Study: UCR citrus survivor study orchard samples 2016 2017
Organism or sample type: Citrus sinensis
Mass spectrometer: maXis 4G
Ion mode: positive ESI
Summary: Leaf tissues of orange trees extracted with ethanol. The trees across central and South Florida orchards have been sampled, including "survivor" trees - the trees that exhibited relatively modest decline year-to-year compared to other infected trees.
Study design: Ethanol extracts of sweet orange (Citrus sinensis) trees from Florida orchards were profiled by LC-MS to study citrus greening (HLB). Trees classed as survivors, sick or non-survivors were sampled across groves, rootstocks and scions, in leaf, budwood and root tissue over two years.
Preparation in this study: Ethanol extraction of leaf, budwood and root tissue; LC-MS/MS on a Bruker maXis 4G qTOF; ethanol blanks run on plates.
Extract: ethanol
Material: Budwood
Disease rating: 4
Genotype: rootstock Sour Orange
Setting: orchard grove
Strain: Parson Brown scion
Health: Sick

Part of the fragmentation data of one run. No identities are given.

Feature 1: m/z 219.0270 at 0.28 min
125.982;0.08  128.070;0.09  149.044;0.06  172.097;0.14  191.038;0.06  200.110;0.08  207.063;0.19  210.087;0.09  217.043;0.06  219.027;1.00

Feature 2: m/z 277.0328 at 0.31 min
116.069;0.14  117.014;0.10  144.105;0.34  147.068;0.09  167.118;0.10  229.982;0.10  248.088;0.10  258.061;0.13  275.134;0.10  277.031;1.00

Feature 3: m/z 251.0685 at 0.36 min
120.986;0.10  148.996;0.08  153.010;0.09  154.017;0.09  176.937;0.10  179.053;0.11  180.988;0.09  212.920;0.09  238.056;0.08  251.071;1.00

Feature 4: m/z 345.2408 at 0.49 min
81.031;0.57  81.069;0.29  102.132;0.17  125.060;0.44  143.067;0.33  221.194;0.33  243.174;1.00  271.102;0.16  320.885;0.23  345.238;0.81

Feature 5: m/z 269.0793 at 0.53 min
85.028;0.18  136.063;1.00  143.000;0.13  178.057;0.10  179.974;0.12  180.950;0.10  192.900;0.09  198.956;0.09  229.090;0.14  259.060;0.10

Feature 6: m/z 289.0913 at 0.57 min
203.029;0.15  203.054;0.27  214.064;0.12  229.089;0.24  243.099;0.12  251.072;0.38  266.076;0.33  269.074;0.29  275.080;0.28  289.094;1.00

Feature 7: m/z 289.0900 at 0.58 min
175.039;0.10  189.059;0.15  201.055;0.09  203.054;0.11  229.085;0.40  243.103;0.19  247.858;0.11  251.068;0.20  266.068;0.14  289.092;1.00

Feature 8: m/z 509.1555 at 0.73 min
251.067;0.32  252.079;0.06  259.094;0.10  260.104;0.08  269.085;0.09  280.086;0.06  281.078;1.00  282.085;0.15  299.092;0.24  322.100;0.16

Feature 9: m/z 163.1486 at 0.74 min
81.071;0.12  107.084;0.12  108.087;0.07  118.944;0.07  127.039;0.10  133.980;0.14  139.980;0.08  143.994;0.14  161.035;0.08  163.150;1.00

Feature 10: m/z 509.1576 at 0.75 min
161.060;0.09  229.089;0.11  251.059;0.11  261.103;0.11  269.082;0.11  281.080;1.00  299.089;0.64  300.090;0.17  369.847;0.09  431.038;0.09

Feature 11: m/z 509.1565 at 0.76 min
230.090;0.14  251.065;0.41  252.072;0.15  265.087;0.10  269.079;0.19  281.078;1.00  282.081;0.24  299.088;0.24  299.109;0.15  300.093;0.14

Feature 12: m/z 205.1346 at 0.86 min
85.066;0.10  114.973;0.08  141.156;0.13  148.118;0.09  160.078;0.62  172.959;0.11  174.980;0.18  176.010;0.11  190.076;0.14  205.136;1.00

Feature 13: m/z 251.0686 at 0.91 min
163.039;0.13  170.003;0.08  180.921;0.09  197.148;0.08  200.948;0.08  216.937;0.10  218.062;0.17  230.941;0.08  234.949;0.39  251.071;1.00

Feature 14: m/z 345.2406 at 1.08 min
81.032;0.36  121.097;0.22  125.057;0.48  134.104;0.17  191.119;0.14  243.172;1.00  262.186;0.12  291.093;0.14  327.167;0.25  345.241;0.23

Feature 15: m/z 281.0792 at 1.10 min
106.994;0.58  160.980;1.00  173.996;0.65  226.068;0.80  234.950;0.40  235.958;0.73  262.943;0.45  263.896;0.40  264.994;0.80

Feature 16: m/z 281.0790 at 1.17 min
137.080;0.11  177.040;0.09  178.928;0.09  183.064;0.10  258.092;0.12  262.803;0.15  262.940;0.20  267.087;0.13  268.053;0.14  281.081;1.00

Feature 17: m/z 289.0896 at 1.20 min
229.085;0.44  230.088;0.18  243.106;0.22  251.068;0.59  257.068;0.23  264.914;0.13  266.076;0.20  269.084;0.12  275.076;0.17  289.089;1.00

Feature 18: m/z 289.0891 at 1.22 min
220.927;0.10  224.043;0.10  229.092;0.24  243.042;0.10  243.104;0.12  251.068;0.32  257.072;0.10  266.074;0.19  275.075;0.20  289.090;1.00

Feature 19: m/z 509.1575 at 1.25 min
251.068;0.57  252.068;0.06  265.087;0.10  269.080;0.13  270.079;0.06  281.035;0.07  281.079;1.00  282.083;0.10  299.090;0.44  474.334;0.06

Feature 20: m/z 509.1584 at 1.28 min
118.981;0.05  251.068;0.34  252.068;0.05  253.080;0.07  265.082;0.10  269.083;0.20  281.080;1.00  282.070;0.08  299.089;0.24  368.883;0.05

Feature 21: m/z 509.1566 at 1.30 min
127.040;0.07  177.052;0.11  209.829;0.07  251.067;0.51  281.079;1.00  282.078;0.17  299.091;0.23  300.095;0.08  406.795;0.07  507.172;0.07

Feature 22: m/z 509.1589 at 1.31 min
177.051;0.10  251.071;0.32  265.082;0.09  269.077;0.13  281.078;1.00  282.084;0.09  299.088;0.36  309.104;0.10  380.839;0.09  427.450;0.09

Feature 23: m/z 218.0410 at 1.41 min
95.050;0.12  105.035;1.00  106.038;0.17  116.987;0.08  150.012;0.10  158.972;0.09  159.000;0.14  193.006;0.11  205.051;0.13  211.013;0.08

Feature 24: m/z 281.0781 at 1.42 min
110.035;0.09  176.990;0.08  185.050;0.08  198.055;0.10  221.055;0.08  223.015;0.13  256.043;0.11  267.134;0.09  269.924;0.08  281.081;1.00

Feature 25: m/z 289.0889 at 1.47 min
213.056;0.21  229.086;0.26  243.101;0.27  251.072;0.28  257.024;0.17  266.072;0.78  267.004;0.31  273.912;0.17  275.081;0.37  289.087;1.00

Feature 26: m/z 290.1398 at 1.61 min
192.999;0.20  202.090;0.62  214.065;0.22  224.993;0.27  229.084;0.48  230.119;0.55  248.988;0.25  272.127;0.33  285.015;0.37  290.141;1.00

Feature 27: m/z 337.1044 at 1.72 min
108.041;0.76  133.063;0.70  153.129;0.70  177.049;0.81  216.924;0.65  230.062;0.68  239.970;1.00  266.052;0.81  300.076;0.78  312.930;0.86

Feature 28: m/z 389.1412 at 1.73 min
161.028;0.09  177.055;0.13  229.092;0.17  230.963;0.09  303.106;0.62  304.094;0.09  369.113;0.09  371.103;0.09  379.123;0.11  389.146;1.00

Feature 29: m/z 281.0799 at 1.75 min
85.030;0.08  95.087;0.08  99.991;0.16  116.930;0.08  170.126;0.09  227.919;0.08  234.068;0.08  236.978;0.08  263.950;0.10  281.081;1.00

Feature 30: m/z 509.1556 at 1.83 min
229.086;0.09  251.068;0.30  265.086;0.06  269.076;0.08  281.026;0.07  281.080;1.00  282.084;0.10  299.089;0.27  300.094;0.07  358.094;0.07
